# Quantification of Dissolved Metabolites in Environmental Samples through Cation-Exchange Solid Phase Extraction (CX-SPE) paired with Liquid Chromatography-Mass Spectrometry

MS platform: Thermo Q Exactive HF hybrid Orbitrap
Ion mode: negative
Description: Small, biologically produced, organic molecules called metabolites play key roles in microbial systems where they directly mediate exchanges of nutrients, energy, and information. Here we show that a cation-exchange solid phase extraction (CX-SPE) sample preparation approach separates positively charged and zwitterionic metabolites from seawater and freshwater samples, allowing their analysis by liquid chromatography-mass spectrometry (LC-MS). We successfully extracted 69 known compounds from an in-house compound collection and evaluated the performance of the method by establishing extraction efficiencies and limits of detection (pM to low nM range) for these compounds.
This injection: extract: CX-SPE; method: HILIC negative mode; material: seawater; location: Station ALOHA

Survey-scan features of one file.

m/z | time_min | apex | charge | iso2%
108.019 | 3.15 | 2.0e5 | - | -
109.051 | 3.15 | 1.3e5 | - | -
104.024 | 3.15 | 1.2e5 | - | -
167.034 | 3.15 | 1.0e5 | - | -
139.050 | 3.15 | 1.0e5 | - | -
98.035 | 3.15 | 9.9e4 | - | -
158.072 | 3.15 | 9.5e4 | - | -
169.053 | 3.15 | 8.3e4 | - | -
151.062 | 3.15 | 8.3e4 | - | -
155.035 | 3.15 | 7.8e4 | - | -
76.987 | 3.15 | 6.6e4 | - | -
191.057 | 3.15 | 5.7e4 | - | -
148.070 | 3.15 | 5.3e4 | - | -
198.954 | 3.15 | 4.8e4 | - | -
128.054 | 3.17 | 1.2e5 | - | -
83.049 | 3.17 | 4.9e4 | - | -
164.986 | 3.18 | 3.2e5 | - | -
182.996 | 3.20 | 7.5e4 | - | -
213.023 | 3.22 | 1.9e5 | - | -
243.992 | 3.22 | 1.0e5 | - | -
216.966 | 3.22 | 7.5e4 | - | -
130.057 | 3.22 | 5.6e4 | - | -
165.040 | 3.22 | 5.2e4 | - | -
61.009 | 3.22 | 4.4e4 | - | -
122.035 | 3.23 | 2.4e5 | - | -
173.083 | 3.23 | 2.2e5 | - | -
177.078 | 3.23 | 2.0e5 | - | -
229.018 | 3.23 | 1.6e5 | - | -
137.046 | 3.23 | 7.2e4 | - | -
117.928 | 3.23 | 5.4e4 | - | -
200.986 | 3.23 | 5.2e4 | - | -
196.910 | 3.25 | 1.0e5 | - | -
159.030 | 3.25 | 4.5e4 | - | -
93.045 | 3.26 | 2.2e5 | - | -
128.009 | 3.26 | 1.3e5 | - | -
188.492 | 3.26 | 4.5e4 | - | -
61.003 | 3.29 | 8.5e4 | - | -
151.006 | 3.29 | 7.8e4 | - | -
145.966 | 3.29 | 7.2e4 | - | -
226.018 | 3.31 | 1.0e5 | - | -
142.947 | 3.31 | 9.7e4 | - | -
102.019 | 3.31 | 5.6e4 | - | -
180.066 | 3.31 | 5.3e4 | - | -
122.035 | 3.32 | 2.3e5 | - | -
129.055 | 3.32 | 1.4e5 | - | -
197.009 | 3.32 | 6.9e4 | - | -
154.050 | 3.34 | 8.3e4 | - | -
96.984 | 3.36 | 1.7e5 | - | -
136.040 | 3.36 | 1.2e5 | - | -
212.020 | 3.36 | 7.6e4 | - | -
61.036 | 3.36 | 5.2e4 | - | -
115.998 | 3.39 | 5.2e4 | - | -
137.035 | 3.42 | 3.7e5 | 1 | -
114.068 | 3.42 | 1.2e5 | - | -
88.039 | 3.42 | 1.2e5 | - | -
181.014 | 3.42 | 6.6e4 | - | -
134.009 | 3.42 | 6.0e4 | - | -
196.016 | 3.42 | 5.0e4 | - | -
275.093 | 3.42 | 5.0e4 | - | -
76.987 | 3.43 | 8.8e4 | - | -
212.131 | 3.43 | 7.4e4 | - | -
312.173 | 3.43 | 5.9e4 | - | -
230.105 | 3.43 | 5.9e4 | - | -
379.138 | 3.43 | 5.5e4 | - | -
241.218 | 3.43 | 4.6e4 | - | -
95.060 | 3.45 | 6.1e4 | - | -
197.083 | 3.45 | 5.1e4 | - | -
66.009 | 3.47 | 3.1e5 | - | -
122.035 | 3.47 | 2.8e5 | - | -
90.009 | 3.47 | 2.5e5 | - | -
149.046 | 3.47 | 1.8e5 | - | -
202.073 | 3.47 | 1.1e5 | - | -
104.024 | 3.47 | 1.0e5 | - | -
79.029 | 3.47 | 8.7e4 | - | -
229.145 | 3.47 | 8.5e4 | - | -
61.998 | 3.47 | 8.1e4 | - | -
115.029 | 3.47 | 8.0e4 | - | -
110.043 | 3.47 | 7.5e4 | - | -
135.030 | 3.47 | 7.0e4 | - | -
191.093 | 3.47 | 7.0e4 | - | -
84.019 | 3.47 | 6.5e4 | - | -
100.960 | 3.47 | 5.9e4 | - | -
146.046 | 3.47 | 5.6e4 | - | -
149.054 | 3.47 | 5.1e4 | - | -
149.083 | 3.47 | 4.8e4 | - | -
147.030 | 3.47 | 4.8e4 | - | -
162.030 | 3.47 | 4.7e4 | - | -
193.073 | 3.47 | 4.7e4 | - | -
61.008 | 3.47 | 4.5e4 | - | -
160.991 | 3.48 | 2.1e5 | - | -
160.051 | 3.48 | 9.8e4 | - | -
258.921 | 3.48 | 5.2e4 | - | -
228.070 | 3.48 | 5.2e4 | - | -
179.057 | 3.48 | 4.7e4 | - | -
136.862 | 3.48 | 4.7e4 | - | -
66.017 | 3.48 | 4.6e4 | - | -
181.991 | 3.50 | 2.6e5 | - | -
188.990 | 3.50 | 9.7e4 | - | -
209.009 | 3.50 | 9.4e4 | - | -
177.981 | 3.50 | 8.4e4 | - | -
